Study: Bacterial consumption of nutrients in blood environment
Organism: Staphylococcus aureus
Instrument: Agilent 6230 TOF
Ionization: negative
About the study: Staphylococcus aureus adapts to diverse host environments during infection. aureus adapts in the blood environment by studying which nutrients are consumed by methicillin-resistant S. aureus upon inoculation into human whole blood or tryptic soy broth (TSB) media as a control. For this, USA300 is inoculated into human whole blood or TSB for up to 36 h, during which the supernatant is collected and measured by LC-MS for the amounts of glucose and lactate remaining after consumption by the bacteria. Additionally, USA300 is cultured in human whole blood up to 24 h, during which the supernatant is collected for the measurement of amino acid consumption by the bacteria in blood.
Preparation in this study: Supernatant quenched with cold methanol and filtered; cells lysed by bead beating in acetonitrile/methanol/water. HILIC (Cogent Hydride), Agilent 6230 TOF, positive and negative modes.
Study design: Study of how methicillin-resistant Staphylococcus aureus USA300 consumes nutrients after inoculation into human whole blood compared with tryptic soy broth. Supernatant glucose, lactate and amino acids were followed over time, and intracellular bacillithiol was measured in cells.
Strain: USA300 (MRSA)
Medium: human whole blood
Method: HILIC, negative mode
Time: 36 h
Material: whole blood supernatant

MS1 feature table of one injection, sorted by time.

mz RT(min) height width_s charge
338.901 13.95 6.4e3 15 -
284.934 13.97 9.9e3 26 -
252.944 14.00 6.6e3 8 -
250.960 14.02 1.1e4 98 -
340.921 14.02 7.6e3 28 -
111.877 14.04 1.3e4 9 -
160.970 14.05 7.6e3 15 -
262.927 14.05 6.9e3 43 -
550.840 14.05 6.4e3 69 -
362.904 14.07 7.1e3 13 -
262.921 14.07 6.8e3 10 -
90.144 14.09 1.5e4 23 -
326.909 14.12 8.0e3 27 -
366.917 14.12 7.1e3 18 -
318.926 14.12 7.0e3 47 -
190.934 14.15 6.6e3 12 -
388.885 14.19 7.7e3 53 -
240.938 14.19 7.2e3 55 -
408.892 14.20 8.3e3 7 -
217.019 14.20 8.2e3 52 -
400.904 14.20 7.0e3 13 -
175.967 14.22 7.2e3 68 -
374.905 14.24 8.4e3 19 -
368.896 14.24 7.4e3 11 -
322.915 14.25 6.4e3 23 -
324.920 14.27 6.7e3 22 -
1022.571 14.29 8.7e3 9 -
90.141 14.30 1.4e4 13 -
398.898 14.30 6.5e3 28 -
326.912 14.32 7.1e3 6 -
656.879 14.32 6.6e3 28 -
137.004 14.34 7.2e3 12 -
414.882 14.37 9.3e3 46 -
426.900 14.37 6.5e3 30 -
342.993 14.42 9.5e3 20 -
90.137 14.44 1.4e4 7 -
296.948 14.45 1.0e4 22 -
258.922 14.45 8.9e3 56 -
366.911 14.45 6.6e3 12 -
220.956 14.49 1.1e4 10 -
216.940 14.49 9.6e3 76 -
128.965 14.50 1.8e4 25 -
366.921 14.50 6.4e3 12 -
400.906 14.54 7.2e3 16 -
1038.006 14.55 9.1e3 49 -
284.935 14.55 8.8e3 10 -
235.032 14.55 7.1e3 43 -
368.896 14.55 7.1e3 12 -
111.876 14.57 1.2e4 8 -
426.902 14.59 7.8e3 15 -
374.909 14.62 8.4e3 66 -
190.932 14.62 7.6e3 33 -
193.943 14.64 8.6e3 13 -
340.921 14.70 6.5e3 25 -
656.884 14.72 8.4e3 16 -
400.897 14.74 6.5e3 26 -
362.900 14.77 8.1e3 19 -
376.903 14.79 6.2e3 44 -
240.935 14.80 7.9e3 30 -
1038.020 14.80 7.8e3 8 -
296.948 14.82 9.9e3 12 -
294.890 14.82 6.5e3 25 -
112.038 14.87 6.2e3 7 -
524.841 14.87 6.2e3 28 -
232.926 14.89 1.5e4 19 -
426.902 14.89 7.6e3 12 -
388.882 14.89 7.2e3 25 -
416.895 14.89 6.7e3 19 -
398.895 14.89 6.6e3 15 -
398.900 14.90 6.3e3 52 -
232.923 14.92 1.5e4 13 -
217.019 14.94 8.8e3 28 -
400.903 14.94 7.4e3 34 -
346.904 14.95 6.9e3 33 -
153.973 14.97 1.9e4 194 -
338.903 14.97 6.8e3 32 -
182.030 14.99 3.1e4 163 1
231.956 14.99 8.0e3 44 -
362.877 14.99 7.0e3 6 -
198.964 15.02 1.1e4 182 -
1038.000 15.02 8.7e3 9 -
482.867 15.02 6.8e3 61 -
294.890 15.02 6.7e3 28 -
342.993 15.04 9.6e3 46 -
374.909 15.04 7.3e3 9 -
190.933 15.04 6.9e3 25 -
284.931 15.05 8.6e3 15 -
137.006 15.05 7.7e3 38 -
262.925 15.07 6.8e3 60 -
148.951 15.09 1.1e4 166 -
98.968 15.10 9.4e3 157 -
217.022 15.10 8.2e3 6 -
376.909 15.10 6.5e3 26 -
232.921 15.14 1.8e4 9 -
216.939 15.14 8.2e3 8 -
326.910 15.14 7.2e3 37 -
157.008 15.15 1.4e4 167 -
193.943 15.15 7.8e3 13 -
959.995 15.15 7.1e3 73 -
368.897 15.17 8.3e3 34 -
294.948 15.17 6.3e3 20 -
240.936 15.19 7.3e3 24 -
103.976 15.20 2.2e4 190 -
190.935 15.20 6.6e3 13 -
217.019 15.22 8.7e3 32 -
284.937 15.24 8.2e3 16 -
196.949 15.25 1.2e4 83 -
205.963 15.25 6.7e3 48 -
424.892 15.25 6.6e3 24 -
308.927 15.27 7.5e3 17 -
143.982 15.30 6.4e3 86 -
340.919 15.32 6.9e3 34 -
362.879 15.35 9.4e3 12 -
362.934 15.35 7.3e3 12 -
137.003 15.37 7.0e3 8 -
376.903 15.42 6.7e3 15 -
240.931 15.44 7.8e3 7 -
1022.562 15.45 9.2e3 11 -
235.033 15.45 8.1e3 41 -
222.949 15.49 6.8e3 12 -
211.965 15.50 8.9e3 11 -
111.877 15.52 1.1e4 7 -
368.897 15.52 7.2e3 17 -
90.146 15.55 1.4e4 15 -
137.006 15.55 8.0e3 70 -
342.987 15.55 7.9e3 9 -
250.961 15.57 9.6e3 59 -
340.918 15.57 7.0e3 27 -
532.827 15.57 6.2e3 62 -
440.883 15.59 1.1e4 169 -
190.930 15.59 7.9e3 24 -
362.931 15.59 7.7e3 13 -
446.880 15.60 6.5e3 14 -
516.832 15.60 6.3e3 57 -
190.933 15.62 7.8e3 30 -
428.894 15.62 7.4e3 8 -
502.847 15.62 6.7e3 28 -
322.918 15.62 6.3e3 8 -
209.966 15.64 1.9e4 14 -
206.963 15.64 7.0e3 18 -
414.887 15.65 1.1e4 193 -
160.973 15.65 9.9e3 262 -
374.909 15.65 9.0e3 14 -
294.891 15.65 8.3e3 6 -
482.862 15.65 7.2e3 30 -
294.948 15.65 7.2e3 14 -
434.869 15.65 7.0e3 49 -
476.855 15.65 6.7e3 49 -
456.862 15.65 6.6e3 28 -
234.914 15.65 6.4e3 41 -
376.906 15.67 8.8e3 15 -
474.871 15.67 7.2e3 18 -
211.967 15.70 1.0e4 7 -
308.928 15.70 8.9e3 17 -
460.870 15.70 7.7e3 43 -
358.914 15.70 7.6e3 70 -
252.937 15.72 7.7e3 21 -
544.836 15.72 7.0e3 82 -
217.020 15.74 7.4e3 7 -
476.850 15.74 6.6e3 9 -
456.870 15.74 6.2e3 24 -
398.902 15.75 8.3e3 53 -
532.833 15.75 7.5e3 24 -
168.983 15.75 6.6e3 7 -
258.921 15.77 1.1e4 98 -
211.960 15.77 1.0e4 13 -
466.872 15.77 8.8e3 154 -
444.881 15.77 7.1e3 9 -
528.837 15.77 7.0e3 42 -
360.901 15.77 6.9e3 7 -
175.965 15.79 7.6e3 75 -
452.863 15.79 6.4e3 34 -
454.859 15.80 6.7e3 30 1
322.921 15.84 8.8e3 52 -
236.950 15.84 8.3e3 31 -
252.935 15.84 8.2e3 4 -
500.852 15.84 7.1e3 58 -
436.876 15.84 6.4e3 48 -
206.963 15.85 7.0e3 16 -
530.825 15.85 6.9e3 23 -
111.874 15.87 1.1e4 9 -
262.931 15.87 9.7e3 14 -
438.879 15.87 9.3e3 24 -
231.956 15.87 8.6e3 116 -
338.900 15.87 7.9e3 126 -
400.897 15.87 6.2e3 30 -
90.146 15.89 1.3e4 6 -
506.860 15.89 7.8e3 7 -
155.006 15.90 2.6e4 11 -
281.005 15.90 1.4e4 23 -
1021.645 15.90 1.3e4 20 -
205.960 15.90 8.0e3 28 -
340.912 15.90 7.0e3 43 -
294.946 15.92 7.0e3 12 -
148.951 15.95 8.7e3 125 -
476.858 15.97 6.7e3 29 -
262.928 15.99 9.9e3 33 -
318.932 15.99 9.0e3 10 -
326.906 15.99 6.7e3 29 -
128.967 16.00 1.8e4 81 -
196.946 16.00 1.5e4 16 -
582.848 16.00 7.5e3 10 -
90.141 16.02 1.4e4 16 -
116.956 16.02 7.0e3 15 -
276.927 16.02 6.3e3 6 -
289.942 16.04 1.0e4 37 -
444.889 16.04 8.8e3 19 -
1037.992 16.04 8.3e3 10 -
354.918 16.04 7.4e3 11 -
448.861 16.05 7.4e3 47 -
289.938 16.07 9.1e3 7 -
474.881 16.07 8.0e3 13 -
424.894 16.09 8.0e3 9 -
206.960 16.09 7.4e3 35 -
446.872 16.09 6.8e3 28 -
196.943 16.10 1.5e4 26 -
212.952 16.12 1.3e4 7 -
486.869 16.12 9.1e3 48 -
396.907 16.12 8.8e3 12 -
582.837 16.12 7.3e3 11 -
460.863 16.12 6.2e3 13 -
354.912 16.14 7.8e3 31 -
276.923 16.14 7.1e3 17 -
456.883 16.15 8.2e3 21 -
468.868 16.17 6.8e3 15 -
484.873 16.19 9.3e3 207 -
524.827 16.19 8.2e3 34 -
498.841 16.19 6.6e3 29 -
443.900 16.19 6.5e3 40 -
514.836 16.20 6.4e3 31 -
656.881 16.20 6.3e3 123 -
90.146 16.24 1.3e4 13 -
294.903 16.24 9.8e3 7 -
470.871 16.24 9.2e3 38 -
205.963 16.24 8.3e3 18 -
352.918 16.25 9.4e3 31 -
444.885 16.27 9.7e3 17 -
534.853 16.27 7.2e3 33 -
505.882 16.29 9.0e3 36 -
122.975 16.29 8.0e3 205 -
452.864 16.29 7.4e3 12 -
544.832 16.29 6.8e3 52 -
446.866 16.29 6.7e3 9 -
460.858 16.29 6.3e3 11 -
212.956 16.30 1.4e4 19 -
452.860 16.30 8.6e3 66 -
454.860 16.32 8.7e3 18 -
315.926 16.32 6.6e3 60 -
275.000 16.34 6.8e3 7 -
366.918 16.35 2.5e4 209 -
206.958 16.37 7.6e3 14 -
171.064 16.39 7.9e3 267 -
155.008 16.40 2.3e4 13 -
336.921 16.40 7.3e3 10 -
1021.654 16.42 1.2e4 20 -
360.897 16.44 7.9e3 31 -
398.904 16.45 8.5e3 110 -
237.951 16.45 6.7e3 42 -
281.005 16.47 1.5e4 21 -
1037.995 16.47 9.0e3 21 -
252.927 16.47 7.9e3 10 -
290.935 16.49 1.3e4 74 -
368.903 16.49 1.1e4 15 -
532.835 16.49 7.2e3 56 -
446.864 16.49 6.6e3 7 -
257.947 16.49 6.5e3 9 -
294.903 16.50 1.1e4 23 -
1022.531 16.50 8.8e3 7 -
552.850 16.50 6.4e3 26 -
582.849 16.52 9.3e3 16 -
236.947 16.52 8.5e3 79 -
440.875 16.54 9.8e3 97 -
212.954 16.55 1.4e4 32 -
116.956 16.55 8.3e3 48 -
217.019 16.55 8.0e3 83 -
530.829 16.55 7.4e3 82 -
548.839 16.55 6.3e3 24 -
195.938 16.57 1.1e4 78 -
252.933 16.59 9.0e3 44 -
422.860 16.59 8.0e3 55 -
360.893 16.59 7.6e3 7 -
175.965 16.59 6.6e3 16 -
1038.008 16.60 8.3e3 7 -
464.846 16.60 7.6e3 163 -
456.884 16.62 1.1e4 66 -
322.921 16.62 7.9e3 38 -
268.902 16.62 7.2e3 33 -
190.932 16.62 7.0e3 29 -
133.954 16.62 6.7e3 27 -
98.965 16.64 7.4e3 7 -
268.974 16.64 6.4e3 12 -
538.826 16.64 6.2e3 58 -
128.969 16.67 1.9e4 30 -
211.954 16.67 1.0e4 16 -
443.902 16.67 6.3e3 7 -
209.933 16.68 2.3e4 55 -
209.969 16.68 2.1e4 55 -
466.874 16.68 7.4e3 8 -
500.847 16.68 6.6e3 14 -
436.878 16.70 7.7e3 51 -
352.914 16.72 8.2e3 13 -
544.830 16.72 6.6e3 22 -
274.947 16.73 1.7e4 106 -
212.951 16.73 1.3e4 10 -
289.939 16.73 1.1e4 39 -
290.936 16.73 1.1e4 12 -
360.896 16.73 8.8e3 14 -
205.961 16.73 8.6e3 263 -
582.847 16.73 8.6e3 29 -
444.878 16.73 8.4e3 8 -
190.930 16.73 7.6e3 7 -
90.140 16.75 1.3e4 11 -
468.867 16.75 7.5e3 43 -
312.906 16.77 9.4e3 87 -
443.894 16.78 6.2e3 22 -
275.000 16.80 7.8e3 37 -
111.876 16.82 1.1e4 13 -
335.930 16.83 9.1e3 72 -
315.922 16.83 7.2e3 12 -
422.863 16.83 7.0e3 5 -
206.962 16.85 6.5e3 7 -
128.968 16.87 1.5e4 5 -
552.851 16.87 7.2e3 26 -
548.836 16.87 6.6e3 32 -
155.005 16.88 2.3e4 17 -
221.958 16.88 7.8e3 9 -
211.956 16.90 1.0e4 10 -
252.927 16.90 8.0e3 17 -
420.969 16.90 7.7e3 154 -
216.934 16.92 1.7e4 133 -
90.143 16.92 1.3e4 12 -
362.888 16.93 2.2e4 77 -
250.958 16.97 9.2e3 10 -
252.933 16.97 9.0e3 11 -
532.843 16.97 8.9e3 13 -
360.893 16.97 8.2e3 14 -
446.870 16.97 8.0e3 35 -
344.989 16.97 6.9e3 38 -
354.917 16.98 9.0e3 28 -
422.858 16.98 8.9e3 18 -
452.864 17.00 7.4e3 5 -
420.856 17.00 6.4e3 8 -
274.944 17.02 1.7e4 20 -
190.934 17.02 6.6e3 12 -
143.984 17.02 6.2e3 56 -
290.931 17.03 1.0e4 11 -
175.965 17.03 6.7e3 26 -
128.970 17.05 1.6e4 52 -
468.872 17.08 7.1e3 22 -
284.942 17.12 1.1e4 54 -
424.887 17.12 8.0e3 104 -
443.895 17.13 6.2e3 26 -
90.144 17.15 1.3e4 9 -
211.950 17.20 9.5e3 8 -
116.953 17.20 8.2e3 25 -
274.946 17.22 1.7e4 15 -
258.919 17.22 9.5e3 12 -
111.871 17.23 1.1e4 12 -
336.919 17.23 7.5e3 24 -
448.861 17.23 6.6e3 30 -
444.884 17.25 1.1e4 38 -
290.931 17.27 1.0e4 17 -
548.841 17.27 6.7e3 9 -
231.956 17.27 6.3e3 11 -
252.932 17.28 7.2e3 7 -
145.048 17.28 6.7e3 30 -
528.838 17.28 6.2e3 21 -
281.004 17.30 1.6e4 49 -
211.954 17.30 1.1e4 5 -
360.899 17.30 8.7e3 17 -
212.955 17.32 1.4e4 13 -
354.921 17.32 9.8e3 22 -
362.886 17.35 2.1e4 94 -
456.890 17.35 1.2e4 55 -
90.144 17.37 1.3e4 9 -
212.951 17.37 1.3e4 35 -
236.942 17.37 9.4e3 9 -
276.923 17.37 8.5e3 65 -
315.925 17.37 8.5e3 295 -
322.918 17.37 7.4e3 16 -
590.801 17.38 6.9e3 147 -
582.844 17.43 8.9e3 16 -
336.923 17.43 6.4e3 8 -
308.926 17.45 9.9e3 342 -
217.018 17.45 7.6e3 36 -
268.972 17.45 6.3e3 17 -
335.926 17.47 9.7e3 19 -
407.901 17.47 8.0e3 353 -
413.909 17.47 6.8e3 106 -
206.962 17.47 6.8e3 14 -
380.897 17.47 6.4e3 35 -
294.903 17.48 1.2e4 59 -
486.869 17.48 1.0e4 99 -
505.882 17.48 9.5e3 154 -
294.946 17.48 8.2e3 58 -
448.863 17.48 6.4e3 23 -
1021.632 17.50 1.2e4 11 -
544.829 17.50 6.3e3 70 -
289.939 17.52 9.9e3 20 -
468.868 17.52 8.2e3 76 -
